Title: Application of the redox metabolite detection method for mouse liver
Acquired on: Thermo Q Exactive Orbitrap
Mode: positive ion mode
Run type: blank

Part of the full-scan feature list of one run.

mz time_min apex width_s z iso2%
237.185 18.66 1.7e4 14 - -
100.039 18.66 1.5e4 9 - -
259.190 18.69 2.4e4 29 - -
535.265 18.69 1.9e4 36 - -
448.349 18.69 1.2e4 14 - -
160.901 18.71 2.6e4 48 - -
111.055 18.71 2.0e4 17 - -
142.006 18.71 2.0e4 27 - -
139.087 18.71 1.9e4 9 - -
138.066 18.71 1.7e4 9 - -
149.096 18.74 2.1e4 30 - -
144.081 18.74 1.7e4 17 - -
403.305 18.74 1.7e4 27 - -
214.180 18.74 1.5e4 6 - -
268.191 18.76 2.1e4 30 - -
288.195 18.76 1.6e4 14 - -
201.112 18.76 1.2e4 17 - -
332.331 18.79 2.2e4 24 - -
440.838 18.79 1.6e4 23 - -
91.054 18.79 1.5e4 18 - -
157.086 18.81 2.9e4 45 - -
198.113 18.81 2.5e4 72 - -
224.912 18.81 2.3e4 17 - -
160.097 18.81 2.1e4 14 - -
267.172 18.81 2.0e4 20 - -
170.154 18.81 1.9e4 35 - -
199.133 18.81 1.9e4 14 - -
212.090 18.81 1.3e4 21 - -
324.859 18.84 3.0e4 287 - -
129.091 18.84 2.2e4 104 - -
462.820 18.86 2.9e4 77 - -
187.097 18.86 2.4e4 75 - -
181.159 18.86 2.0e4 24 - -
143.070 18.86 1.7e4 6 - -
211.097 18.89 3.0e4 20 - -
261.121 18.89 2.4e4 128 - -
203.143 18.89 1.6e4 8 - -
262.938 18.89 1.6e4 12 - -
108.081 18.91 1.8e4 20 - -
127.087 18.91 1.8e4 11 - -
